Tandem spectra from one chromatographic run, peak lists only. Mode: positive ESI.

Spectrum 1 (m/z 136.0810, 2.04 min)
- 65.0441 | 6
- 80.9780 | 100
- 87.0236 | 6
- 91.0589 | 26
- 92.0301 | 14
- 92.0526 | 6
- 93.0665 | 6
- 94.0442 | 8
- 98.9869 | 59
- 103.0530 | 8
- 119.0418 | 32

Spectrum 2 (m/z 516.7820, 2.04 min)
- 84.0478 | 19
- 91.0596 | 17
- 107.0551 | 25
- 116.0790 | 10
- 119.0521 | 18
- 126.0607 | 11
- 136.0814 | 100
- 139.0572 | 13
- 146.0664 | 14
- 157.0685 | 10
- 181.0663 | 13
- 188.0808 | 24
- 198.2263 | 10
- 199.0769 | 13
- 212.2465 | 74
- 233.1015 | 10
- 268.0989 | 10
- 331.1224 | 14

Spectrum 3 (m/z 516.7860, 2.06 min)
- 74.0627 | 15
- 84.0495 | 16
- 91.0579 | 39
- 107.0554 | 34
- 108.0538 | 11
- 119.0515 | 28
- 129.0670 | 13
- 136.0815 | 100
- 137.0862 | 19
- 147.0508 | 11
- 162.0869 | 11
- 171.0801 | 17
- 185.0728 | 11
- 188.0762 | 20
- 198.2306 | 18
- 199.0773 | 14
- 212.2435 | 93
- 234.0664 | 12

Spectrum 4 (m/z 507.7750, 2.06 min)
- 101.0764 | 22
- 107.0513 | 62
- 120.0864 | 61
- 125.0715 | 20
- 136.0772 | 73
- 139.0531 | 26
- 146.0733 | 19
- 181.0718 | 21
- 188.0778 | 63
- 198.2300 | 100
- 199.2304 | 21
- 212.2440 | 60
- 216.0701 | 35
- 233.1026 | 57
- 240.2381 | 20
- 261.0993 | 45
- 299.2867 | 37
- 469.1466 | 22

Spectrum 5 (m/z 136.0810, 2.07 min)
- 62.9681 | 10
- 80.9777 | 100
- 91.0598 | 5
- 92.0281 | 20
- 94.0390 | 5
- 97.1133 | 5
- 98.9896 | 23
- 107.0758 | 5
- 108.0889 | 5
- 119.0335 | 5
- 119.0437 | 12

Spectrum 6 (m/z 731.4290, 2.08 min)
- 70.0693 | 19
- 84.0487 | 46
- 86.1001 | 22
- 101.0733 | 13
- 102.0591 | 28
- 115.0912 | 100
- 120.0862 | 47
- 129.0698 | 14
- 136.0817 | 31
- 226.1270 | 72
- 227.1284 | 9
- 231.1040 | 10
- 231.1208 | 16
- 233.1717 | 12
- 249.1697 | 12
- 268.2762 | 15
- 297.1606 | 12
- 675.4448 | 11

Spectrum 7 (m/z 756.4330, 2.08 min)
- 70.0692 | 26
- 84.0485 | 68
- 86.0997 | 13
- 102.0597 | 92
- 115.0907 | 100
- 136.0813 | 42
- 137.0870 | 12
- 197.1396 | 13
- 198.1297 | 11
- 226.1212 | 19
- 347.6751 | 11
- 482.2452 | 16
- 518.3764 | 10
- 557.2803 | 17
- 595.3395 | 37
- 623.3585 | 13
- 669.3196 | 11
- 740.3367 | 10

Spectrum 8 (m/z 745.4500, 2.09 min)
- 115.0911 | 35
- 136.0813 | 74
- 169.1390 | 14
- 198.1296 | 17
- 203.1098 | 17
- 226.1264 | 100
- 231.1070 | 19
- 246.1309 | 11
- 247.1151 | 15
- 249.1665 | 26
- 264.1444 | 10
- 382.3065 | 9
- 389.1908 | 19
- 412.2372 | 9
- 523.2704 | 12
- 620.3224 | 23
- 621.3235 | 9
- 659.4518 | 13

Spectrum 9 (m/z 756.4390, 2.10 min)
- 70.0690 | 23
- 84.0488 | 48
- 86.1005 | 7
- 102.0595 | 79
- 115.0916 | 100
- 116.0916 | 7
- 136.0787 | 32
- 137.0870 | 8
- 197.1361 | 29
- 226.1251 | 16
- 434.2084 | 7
- 482.2508 | 14
- 483.2571 | 8
- 518.3608 | 7
- 579.2886 | 10
- 595.3362 | 22
- 659.3334 | 9
- 719.7178 | 9

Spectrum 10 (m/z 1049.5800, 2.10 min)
- 136.0809 | 41
- 212.2430 | 100
- 217.0910 | 15
- 237.2288 | 17
- 268.2729 | 18
- 278.1173 | 27
- 286.1069 | 16
- 295.2816 | 14
- 310.2780 | 17
- 337.2952 | 18
- 347.1465 | 14
- 355.3085 | 31
- 368.3047 | 14
- 369.3058 | 16
- 424.3225 | 19
- 531.3677 | 21
- 996.5085 | 14
- 1014.5203 | 21

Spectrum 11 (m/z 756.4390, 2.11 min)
- 70.0679 | 13
- 84.0490 | 53
- 86.1012 | 9
- 102.0594 | 56
- 115.0917 | 100
- 119.0532 | 6
- 136.0781 | 16
- 169.1414 | 7
- 197.1352 | 13
- 226.1256 | 25
- 227.1261 | 5
- 246.1347 | 7
- 368.1610 | 6
- 482.2513 | 6
- 496.2641 | 12
- 543.2798 | 11
- 557.2797 | 8
- 595.3401 | 20

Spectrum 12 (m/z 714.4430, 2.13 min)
- 70.0690 | 39
- 84.0486 | 41
- 86.1017 | 47
- 101.0751 | 15
- 102.0599 | 58
- 115.0912 | 100
- 136.0801 | 24
- 141.1082 | 22
- 196.1451 | 14
- 198.1313 | 15
- 199.1862 | 14
- 226.1264 | 93
- 231.1047 | 15
- 249.1714 | 20
- 268.2673 | 36
- 339.2104 | 19
- 570.3542 | 20
- 675.4531 | 19

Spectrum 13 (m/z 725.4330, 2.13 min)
- 70.0701 | 21
- 84.0485 | 88
- 86.0999 | 15
- 102.0594 | 100
- 115.0914 | 99
- 208.1177 | 14
- 226.1277 | 26
- 268.2717 | 34
- 291.1519 | 12
- 382.2585 | 11
- 404.2360 | 31
- 415.1669 | 11
- 446.2766 | 13
- 517.3248 | 51
- 518.3313 | 12
- 534.3597 | 13
- 720.3554 | 17
- 722.3927 | 11

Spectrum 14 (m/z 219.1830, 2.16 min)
- 91.0587 | 100
- 93.0729 | 49
- 105.0764 | 64
- 115.0592 | 27
- 119.0892 | 74
- 121.1061 | 35
- 122.9532 | 27
- 128.0676 | 25
- 130.0808 | 32
- 133.1059 | 49
- 134.1089 | 28
- 145.0929 | 23
- 145.1069 | 29
- 146.1047 | 24
- 147.0848 | 32
- 161.1442 | 27
- 187.1192 | 37
- 203.1480 | 65

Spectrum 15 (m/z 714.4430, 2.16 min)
- 70.0693 | 31
- 84.0487 | 54
- 86.1007 | 46
- 102.0602 | 36
- 115.0914 | 100
- 136.0810 | 12
- 141.1081 | 21
- 198.1301 | 11
- 226.1277 | 75
- 227.1279 | 9
- 231.1025 | 12
- 249.1690 | 16
- 260.1478 | 11
- 268.2714 | 18
- 276.1778 | 10
- 339.2101 | 15
- 472.2960 | 12
- 675.4476 | 14

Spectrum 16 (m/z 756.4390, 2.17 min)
- 70.0691 | 30
- 84.0487 | 56
- 91.0565 | 9
- 102.0583 | 95
- 115.0908 | 100
- 136.0826 | 45
- 197.1359 | 13
- 226.1259 | 7
- 229.1641 | 8
- 319.1767 | 7
- 389.2002 | 8
- 482.2529 | 25
- 483.2413 | 9
- 492.7550 | 11
- 518.3663 | 8
- 543.7889 | 7
- 549.2792 | 9
- 595.3329 | 15

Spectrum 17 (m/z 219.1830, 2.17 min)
- 77.0422 | 19
- 79.0593 | 28
- 91.0578 | 79
- 93.0731 | 37
- 105.0764 | 85
- 107.0918 | 42
- 115.0592 | 31
- 117.0750 | 47
- 119.0901 | 59
- 129.0717 | 44
- 130.0825 | 27
- 133.1034 | 63
- 145.1063 | 21
- 146.1126 | 19
- 147.0904 | 27
- 159.0827 | 21
- 159.1223 | 24
- 203.1508 | 100

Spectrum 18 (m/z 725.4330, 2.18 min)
- 70.0685 | 35
- 84.0480 | 55
- 86.1006 | 20
- 95.0896 | 16
- 102.0597 | 100
- 115.0924 | 81
- 116.0974 | 9
- 130.0572 | 12
- 136.0819 | 9
- 226.1269 | 22
- 260.1499 | 9
- 268.2697 | 26
- 517.3290 | 32
- 518.3281 | 9
- 534.3661 | 14
- 577.4305 | 11
- 634.3221 | 11
- 680.3881 | 9

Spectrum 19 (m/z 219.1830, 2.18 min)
- 91.0560 | 16
- 105.0763 | 57
- 115.0591 | 17
- 116.0632 | 16
- 117.0763 | 39
- 119.0905 | 51
- 121.1069 | 24
- 128.0669 | 21
- 129.0752 | 19
- 130.0801 | 20
- 131.0925 | 16
- 133.1055 | 60
- 145.1088 | 28
- 146.0667 | 26
- 147.0820 | 18
- 161.1396 | 14
- 203.1499 | 100
- 204.1541 | 15

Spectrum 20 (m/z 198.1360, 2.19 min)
- 71.9373 | 12
- 72.9423 | 27
- 91.0569 | 100
- 92.0650 | 16
- 98.0641 | 14
- 111.0742 | 14
- 115.0582 | 14
- 120.9475 | 9
- 120.9589 | 11
- 121.0819 | 13
- 127.0428 | 19
- 138.9610 | 39
- 149.1149 | 31
- 154.0707 | 31
- 156.9682 | 19
- 165.0707 | 17
- 167.0871 | 11
- 182.1034 | 13

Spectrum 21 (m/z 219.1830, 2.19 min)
- 77.0416 | 19
- 79.0577 | 18
- 91.0577 | 52
- 93.0755 | 20
- 105.0743 | 49
- 117.0758 | 20
- 119.0901 | 72
- 120.0944 | 19
- 121.1069 | 28
- 129.0732 | 17
- 131.0898 | 18
- 133.1068 | 57
- 145.1059 | 28
- 147.0795 | 21
- 161.1406 | 16
- 203.1497 | 100
- 204.1505 | 18
- 219.1821 | 18

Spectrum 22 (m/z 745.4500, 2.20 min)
- 70.0683 | 17
- 84.0484 | 39
- 86.0997 | 19
- 91.0608 | 14
- 102.0602 | 33
- 115.0908 | 100
- 136.0808 | 98
- 169.1400 | 15
- 198.1299 | 20
- 211.1474 | 15
- 226.1271 | 80
- 231.1052 | 20
- 249.1682 | 19
- 274.1323 | 23
- 382.3173 | 13
- 389.1954 | 15
- 589.3064 | 13
- 620.3423 | 18

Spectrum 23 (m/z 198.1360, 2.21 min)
- 63.0069 | 12
- 65.0394 | 29
- 72.9397 | 30
- 72.9927 | 15
- 84.0841 | 18
- 91.0585 | 28
- 92.0592 | 24
- 98.0601 | 13
- 111.0720 | 24
- 112.0830 | 26
- 117.9412 | 13
- 120.9577 | 13
- 129.0683 | 20
- 138.9577 | 100
- 141.0762 | 15
- 149.1108 | 19
- 150.1207 | 9
- 156.9678 | 21

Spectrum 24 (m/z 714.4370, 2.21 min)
- 70.0681 | 36
- 84.0496 | 54
- 86.1011 | 27
- 98.0601 | 16
- 102.0601 | 33
- 115.0922 | 100
- 116.0925 | 13
- 136.0829 | 22
- 139.1266 | 21
- 167.0874 | 17
- 207.1252 | 16
- 208.1219 | 24
- 226.1292 | 67
- 249.1579 | 14
- 264.1469 | 15
- 268.2698 | 26
- 337.1516 | 15
- 370.3015 | 23

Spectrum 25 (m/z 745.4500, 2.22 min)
- 70.0677 | 45
- 84.0492 | 36
- 86.1001 | 22
- 102.0583 | 54
- 115.0914 | 100
- 136.0817 | 85
- 169.1378 | 15
- 181.1019 | 19
- 198.1368 | 19
- 226.1263 | 91
- 231.1068 | 31
- 247.1192 | 19
- 260.1479 | 15
- 278.1583 | 19
- 341.1762 | 16
- 389.1998 | 23
- 509.2711 | 18
- 620.3268 | 22

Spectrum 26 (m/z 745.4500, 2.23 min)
- 70.0684 | 25
- 84.0480 | 37
- 86.1024 | 23
- 102.0599 | 55
- 115.0911 | 100
- 116.0968 | 12
- 119.0555 | 14
- 129.1084 | 24
- 136.0804 | 88
- 198.1306 | 25
- 226.1286 | 74
- 231.1053 | 17
- 247.1187 | 17
- 249.1715 | 14
- 260.1448 | 11
- 412.2371 | 14
- 523.2624 | 16
- 659.4500 | 12

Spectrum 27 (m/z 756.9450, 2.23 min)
- 70.0681 | 22
- 84.0484 | 68
- 84.0577 | 16
- 102.0603 | 100
- 115.0925 | 98
- 129.1067 | 20
- 136.0801 | 41
- 182.1091 | 13
- 197.1361 | 37
- 207.1127 | 16
- 213.1375 | 13
- 226.1265 | 25
- 319.1740 | 13
- 454.2534 | 13
- 482.2464 | 27
- 494.2460 | 16
- 546.2698 | 19
- 740.3170 | 23

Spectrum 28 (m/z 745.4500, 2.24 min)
- 70.0697 | 33
- 84.0493 | 54
- 84.0865 | 22
- 86.0995 | 27
- 102.0589 | 58
- 115.0908 | 100
- 136.0807 | 93
- 198.1326 | 24
- 202.0900 | 14
- 226.1255 | 82
- 227.1278 | 21
- 247.1123 | 24
- 249.1692 | 45
- 374.2214 | 13
- 389.1952 | 19
- 581.3484 | 15
- 620.3211 | 19
- 652.3201 | 20

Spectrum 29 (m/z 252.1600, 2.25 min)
- 128.0681 | 6
- 130.0690 | 17
- 133.0770 | 6
- 135.0959 | 48
- 136.1042 | 10
- 156.0768 | 7
- 168.0851 | 10
- 180.0707 | 7
- 195.0956 | 8
- 196.1046 | 9
- 209.1191 | 7
- 221.1029 | 7
- 222.1102 | 6
- 223.1134 | 10
- 235.1150 | 8
- 236.1248 | 100
- 237.1293 | 16
- 252.1572 | 75

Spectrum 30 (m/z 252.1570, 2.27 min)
- 128.0665 | 7
- 134.0906 | 5
- 135.0978 | 61
- 136.1024 | 8
- 154.0709 | 8
- 156.0825 | 7
- 182.0890 | 5
- 196.1062 | 11
- 209.1180 | 7
- 220.0985 | 5
- 221.0997 | 10
- 222.1113 | 6
- 223.1192 | 13
- 224.1216 | 5
- 235.1211 | 7
- 236.1251 | 75
- 237.1307 | 23
- 252.1573 | 100

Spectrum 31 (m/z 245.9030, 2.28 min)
- 108.0941 | 21
- 110.0759 | 22
- 115.0596 | 12
- 117.0740 | 22
- 120.0849 | 12
- 121.9605 | 12
- 124.0978 | 15
- 129.0757 | 15
- 132.9103 | 35
- 142.0772 | 12
- 145.0847 | 12
- 148.0874 | 11
- 149.9118 | 100
- 153.0453 | 13
- 161.1097 | 24
- 166.9837 | 14
- 191.0100 | 21
- 207.0414 | 22

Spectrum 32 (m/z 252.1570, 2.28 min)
- 82.0683 | 7
- 107.0640 | 9
- 120.0727 | 6
- 129.0766 | 7
- 130.0706 | 12
- 135.0974 | 57
- 141.0620 | 8
- 154.0707 | 7
- 168.0796 | 6
- 168.0926 | 6
- 195.0999 | 12
- 196.1054 | 8
- 222.1062 | 6
- 223.1212 | 24
- 235.1179 | 8
- 236.1265 | 77
- 237.1342 | 24
- 252.1589 | 100

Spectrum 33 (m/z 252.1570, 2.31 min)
- 94.0679 | 12
- 107.0645 | 16
- 109.0812 | 16
- 135.0970 | 65
- 136.1056 | 20
- 141.0619 | 27
- 154.0699 | 17
- 159.0989 | 15
- 167.0801 | 12
- 182.0847 | 21
- 196.1091 | 32
- 221.0980 | 17
- 223.1175 | 52
- 225.1256 | 28
- 236.1275 | 100
- 237.1294 | 28
- 250.1405 | 11
- 252.1575 | 79

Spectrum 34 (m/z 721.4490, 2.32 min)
- 115.0919 | 62
- 188.0755 | 22
- 188.1101 | 15
- 196.1467 | 16
- 198.1350 | 25
- 199.1880 | 24
- 226.1249 | 100
- 227.1163 | 19
- 247.1163 | 19
- 254.2558 | 22
- 291.1346 | 17
- 314.1881 | 33
- 339.2093 | 17
- 451.9921 | 19
- 570.3512 | 24
- 609.2831 | 16
- 661.4327 | 22
- 681.3745 | 17

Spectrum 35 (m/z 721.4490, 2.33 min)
- 70.0687 | 27
- 84.0479 | 24
- 86.1019 | 30
- 87.1013 | 11
- 102.0598 | 64
- 115.0905 | 81
- 136.0794 | 13
- 198.1343 | 23
- 203.1066 | 13
- 226.1234 | 100
- 229.1232 | 14
- 249.1591 | 15
- 260.1457 | 15
- 264.1425 | 12
- 376.2263 | 12
- 384.2772 | 11
- 473.2929 | 11
- 631.4377 | 12

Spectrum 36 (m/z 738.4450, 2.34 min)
- 70.0690 | 40
- 84.0483 | 26
- 86.1012 | 14
- 91.0557 | 25
- 102.0602 | 31
- 115.0932 | 100
- 136.0820 | 68
- 198.1281 | 18
- 203.1141 | 17
- 226.1274 | 68
- 227.1381 | 20
- 231.1064 | 23
- 249.1666 | 25
- 274.1337 | 14
- 344.1810 | 14
- 471.2512 | 14
- 523.2746 | 15
- 673.4677 | 46

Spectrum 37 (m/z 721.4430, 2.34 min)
- 115.0928 | 30
- 129.0692 | 10
- 136.0812 | 17
- 169.1401 | 10
- 198.1301 | 26
- 203.1117 | 11
- 214.1652 | 14
- 226.1251 | 100
- 231.1046 | 15
- 232.1530 | 10
- 249.1683 | 16
- 254.2522 | 18
- 260.1454 | 14
- 312.1619 | 16
- 339.2121 | 34
- 473.2883 | 10
- 557.3444 | 10
- 570.3583 | 14

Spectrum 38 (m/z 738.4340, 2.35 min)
- 70.0687 | 43
- 84.0486 | 33
- 86.1016 | 23
- 91.0595 | 10
- 102.0576 | 33
- 115.0915 | 90
- 136.0815 | 100
- 137.0847 | 14
- 198.1258 | 15
- 226.1271 | 50
- 231.1083 | 19
- 246.1329 | 16
- 249.1658 | 21
- 260.1494 | 14
- 278.1604 | 10
- 297.1594 | 10
- 389.1956 | 11
- 692.3875 | 18

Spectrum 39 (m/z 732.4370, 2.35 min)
- 70.0688 | 40
- 84.0491 | 63
- 86.1001 | 14
- 102.0618 | 82
- 115.0906 | 100
- 120.0877 | 21
- 136.0800 | 20
- 226.1293 | 17
- 254.2616 | 51
- 369.1483 | 15
- 440.2045 | 15
- 475.7410 | 14
- 484.2187 | 18
- 508.2661 | 14
- 529.3268 | 15
- 545.3442 | 12
- 674.8970 | 14
- 675.3976 | 20

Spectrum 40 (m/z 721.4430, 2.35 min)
- 70.0685 | 30
- 84.0496 | 35
- 86.1003 | 23
- 102.0512 | 13
- 102.0606 | 25
- 115.0920 | 100
- 116.0906 | 11
- 169.1413 | 16
- 209.1355 | 15
- 226.1275 | 45
- 227.1319 | 20
- 231.1050 | 23
- 239.2210 | 11
- 249.1681 | 17
- 254.2547 | 12
- 322.1828 | 11
- 339.2112 | 15
- 570.3493 | 12

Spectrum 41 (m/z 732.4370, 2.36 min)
- 70.0684 | 37
- 84.0491 | 65
- 86.1009 | 46
- 102.0595 | 90
- 115.0911 | 100
- 129.0680 | 23
- 190.0740 | 51
- 219.2124 | 30
- 226.1238 | 56
- 367.1530 | 31
- 369.3294 | 22
- 432.2708 | 56
- 584.3072 | 53
- 631.2841 | 22
- 662.3723 | 30
- 666.9143 | 25
- 677.8960 | 39
- 708.4176 | 26

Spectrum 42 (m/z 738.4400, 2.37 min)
- 70.0698 | 29
- 84.0484 | 39
- 86.1014 | 15
- 91.0589 | 10
- 102.0589 | 33
- 115.0909 | 95
- 136.0811 | 100
- 137.0811 | 12
- 141.1078 | 18
- 198.1330 | 15
- 203.1056 | 10
- 226.1265 | 41
- 231.1102 | 13
- 247.1189 | 11
- 249.1716 | 37
- 260.1482 | 14
- 264.1282 | 9
- 620.3325 | 10

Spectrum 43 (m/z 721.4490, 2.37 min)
- 70.0685 | 28
- 84.0490 | 25
- 86.1016 | 25
- 101.0750 | 19
- 102.0601 | 27
- 115.0914 | 100
- 120.0809 | 16
- 124.1150 | 15
- 136.0838 | 28
- 169.1416 | 13
- 226.1235 | 62
- 231.1010 | 17
- 237.2306 | 14
- 249.1645 | 14
- 284.1215 | 15
- 339.2095 | 33
- 473.2852 | 12
- 570.3414 | 26

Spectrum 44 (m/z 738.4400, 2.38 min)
- 70.0693 | 31
- 84.0475 | 44
- 86.1008 | 12
- 91.0583 | 10
- 101.0749 | 12
- 102.0599 | 22
- 115.0917 | 100
- 136.0806 | 81
- 137.0807 | 10
- 198.1285 | 14
- 226.1251 | 51
- 231.1049 | 17
- 233.1291 | 11
- 247.1226 | 11
- 249.1706 | 27
- 250.1714 | 12
- 389.1978 | 12
- 523.2700 | 16

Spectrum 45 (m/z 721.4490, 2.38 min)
- 70.0687 | 48
- 84.0504 | 34
- 86.1015 | 34
- 102.0591 | 77
- 115.0914 | 100
- 136.0859 | 19
- 136.1264 | 18
- 169.1391 | 44
- 181.1059 | 20
- 226.1282 | 90
- 227.1238 | 25
- 231.1081 | 22
- 233.1336 | 17
- 249.1712 | 18
- 254.2548 | 32
- 263.1425 | 17
- 384.2830 | 20
- 473.2858 | 17

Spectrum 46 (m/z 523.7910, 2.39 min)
- 84.0497 | 11
- 91.0586 | 16
- 102.0588 | 8
- 107.0535 | 20
- 111.0581 | 7
- 116.0777 | 10
- 119.0532 | 12
- 126.0596 | 7
- 136.0799 | 100
- 137.0832 | 19
- 155.0496 | 7
- 167.0522 | 7
- 194.0884 | 8
- 216.0730 | 11
- 226.2617 | 71
- 227.2626 | 9
- 261.0978 | 8
- 275.1069 | 7

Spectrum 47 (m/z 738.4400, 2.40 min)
- 70.0691 | 34
- 84.0486 | 30
- 86.1019 | 12
- 102.0609 | 23
- 115.0915 | 70
- 136.0813 | 100
- 141.1073 | 22
- 198.1320 | 13
- 226.1244 | 67
- 231.1044 | 16
- 246.1365 | 14
- 247.1120 | 25
- 249.1698 | 24
- 412.2449 | 12
- 620.3187 | 19
- 673.4698 | 14
- 674.4771 | 10
- 675.4922 | 12

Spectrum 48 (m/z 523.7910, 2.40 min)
- 91.0596 | 36
- 102.0611 | 10
- 107.0547 | 14
- 119.0549 | 17
- 136.0800 | 100
- 146.0676 | 15
- 171.0849 | 19
- 181.0652 | 11
- 188.0752 | 12
- 212.2456 | 10
- 226.2608 | 83
- 227.2672 | 13
- 233.0992 | 10
- 250.1288 | 13
- 275.1103 | 12
- 286.1093 | 14
- 293.0756 | 14
- 299.1276 | 13

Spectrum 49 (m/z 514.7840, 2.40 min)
- 81.0712 | 25
- 84.0506 | 32
- 91.0605 | 9
- 107.0536 | 29
- 108.0529 | 11
- 125.0809 | 11
- 126.0715 | 9
- 136.0845 | 100
- 146.0655 | 10
- 148.0540 | 14
- 217.0777 | 11
- 226.2596 | 58
- 227.2628 | 17
- 233.0966 | 12
- 252.1320 | 11
- 275.1154 | 33
- 328.3018 | 10
- 479.8844 | 10

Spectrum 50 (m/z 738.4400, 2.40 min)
- 70.0695 | 28
- 84.0394 | 9
- 84.0487 | 16
- 86.0991 | 20
- 102.0603 | 33
- 115.0916 | 67
- 119.0529 | 9
- 136.0803 | 100
- 226.1285 | 45
- 231.1077 | 9
- 233.1020 | 19
- 247.1147 | 12
- 249.1671 | 24
- 292.1414 | 11
- 344.1694 | 8
- 380.0344 | 10
- 389.1935 | 9
- 673.4655 | 19

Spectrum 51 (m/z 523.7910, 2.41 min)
- 70.0328 | 17
- 74.0641 | 9
- 84.0490 | 20
- 91.0599 | 18
- 95.0900 | 9
- 107.0539 | 17
- 111.0613 | 16
- 115.0536 | 8
- 125.0773 | 10
- 126.0584 | 14
- 136.0810 | 91
- 149.1367 | 8
- 171.0790 | 9
- 188.0803 | 9
- 199.0746 | 17
- 226.2609 | 100
- 227.2641 | 8
- 268.0952 | 10

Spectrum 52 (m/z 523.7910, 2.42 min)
- 84.0493 | 14
- 91.0591 | 19
- 98.0618 | 18
- 107.0557 | 8
- 116.0768 | 11
- 126.0636 | 8
- 136.0807 | 100
- 143.0787 | 9
- 153.0724 | 10
- 157.0614 | 8
- 188.0791 | 9
- 189.0918 | 8
- 205.1058 | 10
- 226.2630 | 82
- 227.2607 | 13
- 233.0997 | 15
- 250.1318 | 9
- 287.0946 | 9

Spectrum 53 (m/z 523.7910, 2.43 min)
- 84.0491 | 26
- 91.0565 | 26
- 97.1050 | 35
- 102.0601 | 18
- 107.0535 | 36
- 123.0572 | 17
- 136.0834 | 75
- 141.0765 | 16
- 158.0693 | 20
- 182.0624 | 24
- 188.0773 | 25
- 191.0820 | 24
- 212.2445 | 58
- 216.0800 | 17
- 226.2614 | 100
- 227.2620 | 20
- 337.1298 | 19
- 384.3083 | 21

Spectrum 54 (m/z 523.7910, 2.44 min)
- 87.0589 | 25
- 91.0579 | 15
- 98.0650 | 15
- 116.0767 | 24
- 129.0719 | 16
- 136.0801 | 92
- 140.0365 | 18
- 188.0796 | 24
- 214.0811 | 23
- 223.0730 | 15
- 226.2603 | 100
- 227.2694 | 16
- 268.2702 | 17
- 269.0913 | 12
- 269.1106 | 13
- 349.3111 | 20
- 379.8673 | 14
- 407.7998 | 15

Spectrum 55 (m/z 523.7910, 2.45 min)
- 84.0464 | 24
- 85.0292 | 32
- 91.0614 | 16
- 92.0606 | 15
- 111.0575 | 14
- 122.1530 | 12
- 136.0622 | 17
- 136.0799 | 100
- 136.0983 | 19
- 139.0542 | 23
- 212.2431 | 16
- 226.2629 | 42
- 252.2800 | 23
- 268.1115 | 16
- 269.2982 | 23
- 282.1475 | 12
- 358.0975 | 15
- 375.1315 | 13

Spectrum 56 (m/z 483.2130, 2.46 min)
- 109.0141 | 5
- 119.0822 | 10
- 121.0740 | 8
- 135.0558 | 5
- 142.0682 | 6
- 158.0797 | 6
- 182.1649 | 6
- 252.9949 | 7
- 254.9601 | 6
- 290.2769 | 7
- 307.1071 | 14
- 309.9496 | 7
- 326.2399 | 7
- 337.1953 | 7
- 386.0733 | 7
- 427.8020 | 7
- 427.8214 | 6
- 483.2147 | 100

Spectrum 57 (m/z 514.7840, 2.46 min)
- 85.0264 | 10
- 86.1006 | 34
- 93.0748 | 25
- 105.0735 | 100
- 107.0511 | 8
- 111.0649 | 6
- 121.0678 | 25
- 125.0728 | 6
- 130.0525 | 10
- 163.0572 | 7
- 198.2282 | 13
- 215.0913 | 8
- 323.1778 | 7
- 325.1592 | 6
- 369.2830 | 7
- 383.0669 | 9
- 456.8017 | 8
- 475.8174 | 8

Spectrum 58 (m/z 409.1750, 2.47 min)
- 77.0833 | 3
- 126.0354 | 3
- 140.1121 | 2
- 149.0241 | 2
- 157.0707 | 2
- 165.1641 | 3
- 167.0755 | 4
- 198.0938 | 8
- 203.1588 | 3
- 216.0502 | 2
- 249.0206 | 3
- 273.2145 | 2
- 282.8197 | 2
- 289.1203 | 6
- 338.8530 | 13
- 356.8770 | 5
- 376.3058 | 2
- 409.1731 | 100

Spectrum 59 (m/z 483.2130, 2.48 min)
- 105.0762 | 9
- 135.0794 | 7
- 136.0832 | 9
- 142.1324 | 6
- 159.0939 | 9
- 168.9757 | 9
- 189.1514 | 5
- 193.0172 | 5
- 197.0624 | 5
- 209.1708 | 5
- 263.0756 | 5
- 286.8938 | 8
- 347.8445 | 5
- 356.8465 | 7
- 389.2323 | 5
- 408.8181 | 6
- 425.8118 | 5
- 483.2166 | 100

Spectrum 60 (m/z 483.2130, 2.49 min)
- 120.0842 | 5
- 149.1140 | 18
- 154.0747 | 5
- 164.1054 | 6
- 209.9226 | 9
- 223.1466 | 8
- 233.1170 | 6
- 247.0094 | 5
- 270.1317 | 13
- 274.1218 | 7
- 298.1185 | 15
- 309.1338 | 9
- 315.9828 | 10
- 358.7855 | 5
- 376.0863 | 5
- 423.8278 | 9
- 425.8113 | 7
- 483.2071 | 100

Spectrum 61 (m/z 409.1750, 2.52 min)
- 128.0538 | 1
- 141.0752 | 1
- 143.0525 | 1
- 159.1311 | 1
- 182.0957 | 1
- 205.9921 | 1
- 224.1384 | 2
- 254.1111 | 1
- 264.9839 | 1
- 280.1078 | 1
- 289.1072 | 2
- 290.1130 | 1
- 291.0760 | 1
- 307.0481 | 2
- 309.8076 | 1
- 338.8593 | 4
- 348.0719 | 1
- 409.1747 | 100

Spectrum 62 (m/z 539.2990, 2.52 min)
- 70.0688 | 17
- 91.0590 | 3
- 96.0483 | 11
- 98.0650 | 30
- 108.0840 | 2
- 110.0681 | 6
- 126.0604 | 13
- 152.0758 | 2
- 152.1131 | 100
- 153.1164 | 10
- 184.2136 | 2
- 249.1728 | 7
- 263.1491 | 56
- 264.1494 | 7
- 360.2032 | 4
- 361.1960 | 3
- 361.2271 | 3
- 394.8039 | 3

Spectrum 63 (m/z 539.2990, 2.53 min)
- 70.0692 | 14
- 95.0501 | 3
- 96.0491 | 6
- 98.0643 | 30
- 110.0619 | 3
- 110.0960 | 2
- 152.1133 | 100
- 153.1178 | 4
- 249.1688 | 2
- 263.1483 | 32
- 264.1444 | 5
- 360.2054 | 7
- 362.1983 | 3

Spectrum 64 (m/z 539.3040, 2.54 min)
- 70.0690 | 11
- 95.0509 | 7
- 96.0496 | 6
- 97.0525 | 4
- 98.0644 | 43
- 99.0666 | 4
- 120.0877 | 2
- 124.1171 | 4
- 126.0590 | 6
- 152.1126 | 100
- 153.1142 | 12
- 217.1422 | 3
- 249.1678 | 6
- 263.1480 | 52
- 264.1532 | 12
- 265.1474 | 4
- 360.1964 | 10
- 467.7590 | 7

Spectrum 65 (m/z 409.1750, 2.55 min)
- 96.0421 | 6
- 122.0939 | 5
- 122.1033 | 11
- 130.0756 | 4
- 184.1185 | 6
- 205.9987 | 5
- 225.9789 | 19
- 230.0905 | 4
- 248.0343 | 5
- 251.1385 | 4
- 252.9901 | 5
- 290.0942 | 4
- 305.0774 | 8
- 307.0528 | 20
- 316.0944 | 4
- 348.0749 | 4
- 349.0683 | 6
- 409.1745 | 100

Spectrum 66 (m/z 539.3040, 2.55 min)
- 70.0682 | 17
- 91.0622 | 3
- 95.0552 | 3
- 95.0895 | 3
- 96.0499 | 9
- 98.0641 | 47
- 110.0637 | 5
- 124.1140 | 5
- 126.0630 | 13
- 134.1013 | 2
- 152.1127 | 100
- 153.1173 | 10
- 195.1170 | 3
- 249.1669 | 10
- 263.1452 | 72
- 264.1515 | 7
- 360.2045 | 10
- 429.0036 | 2

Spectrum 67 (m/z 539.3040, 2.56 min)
- 70.0688 | 21
- 95.0526 | 4
- 96.0498 | 3
- 98.0646 | 29
- 110.0612 | 5
- 124.1161 | 6
- 126.0616 | 5
- 152.1129 | 100
- 153.1128 | 9
- 154.1087 | 3
- 228.1678 | 3
- 249.1683 | 8
- 263.1495 | 67
- 264.1479 | 3
- 292.0055 | 3
- 328.1367 | 3
- 360.2010 | 8
- 366.1301 | 4

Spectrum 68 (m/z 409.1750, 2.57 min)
- 97.0801 | 20
- 107.0546 | 25
- 165.9657 | 10
- 183.9346 | 25
- 208.1143 | 10
- 209.0212 | 12
- 224.9701 | 20
- 225.9822 | 17
- 235.0347 | 15
- 266.0064 | 16
- 272.0469 | 12
- 307.0486 | 100
- 316.1061 | 13
- 329.1341 | 9
- 338.8614 | 24
- 356.8629 | 10
- 358.8803 | 10
- 409.1747 | 40

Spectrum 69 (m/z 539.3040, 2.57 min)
- 70.0697 | 19
- 96.0498 | 16
- 98.0637 | 39
- 110.0627 | 9
- 110.1034 | 4
- 120.0877 | 9
- 124.1182 | 8
- 126.0643 | 13
- 152.1128 | 100
- 153.1164 | 8
- 177.0999 | 7
- 249.1698 | 19
- 263.1481 | 82
- 264.1489 | 19
- 362.1972 | 4
- 390.1143 | 4
- 485.7697 | 4
- 487.7731 | 4

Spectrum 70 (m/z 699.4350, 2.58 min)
- 70.0681 | 55
- 84.0506 | 67
- 86.1010 | 38
- 101.0771 | 17
- 102.0574 | 29
- 112.1160 | 18
- 115.0918 | 100
- 139.1269 | 16
- 141.1070 | 21
- 167.1153 | 25
- 198.1368 | 18
- 226.1246 | 61
- 261.1387 | 16
- 278.1560 | 17
- 373.2379 | 18
- 457.2685 | 16
- 522.2870 | 29
- 645.4268 | 22

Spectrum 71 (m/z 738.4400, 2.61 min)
- 70.0683 | 44
- 84.0485 | 45
- 102.0599 | 43
- 103.0676 | 13
- 115.0921 | 88
- 120.0858 | 49
- 136.0822 | 34
- 152.1108 | 77
- 169.1374 | 13
- 226.1278 | 65
- 231.1065 | 24
- 251.1894 | 16
- 263.1471 | 100
- 264.1533 | 16
- 279.1789 | 35
- 282.2910 | 21
- 360.2016 | 67
- 361.2077 | 40

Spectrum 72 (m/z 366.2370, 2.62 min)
- 93.0755 | 47
- 95.0927 | 23
- 105.0747 | 26
- 118.9588 | 56
- 122.0986 | 18
- 123.0863 | 42
- 142.0513 | 34
- 145.1045 | 51
- 151.1162 | 19
- 152.1087 | 53
- 154.0833 | 33
- 155.0904 | 24
- 163.1635 | 34
- 178.0834 | 25
- 179.0936 | 22
- 269.8531 | 23
- 287.8557 | 100
- 289.8462 | 44

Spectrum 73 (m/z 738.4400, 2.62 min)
- 70.0686 | 46
- 84.0489 | 38
- 86.1022 | 21
- 102.0598 | 40
- 115.0908 | 100
- 120.0846 | 81
- 152.1125 | 63
- 198.1313 | 25
- 226.1257 | 68
- 227.1270 | 17
- 231.1051 | 23
- 243.1241 | 16
- 249.1714 | 17
- 251.1836 | 24
- 263.1475 | 64
- 279.1771 | 26
- 360.2020 | 55
- 361.2032 | 15

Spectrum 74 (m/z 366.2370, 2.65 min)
- 127.9925 | 12
- 131.0683 | 33
- 132.0992 | 15
- 135.0782 | 13
- 150.1299 | 22
- 150.9089 | 17
- 152.1151 | 12
- 161.1404 | 18
- 182.1173 | 16
- 196.0343 | 13
- 265.0600 | 18
- 265.1811 | 19
- 270.8580 | 32
- 287.8624 | 100
- 288.8663 | 15
- 289.8341 | 20
- 289.8560 | 27
- 297.7088 | 11
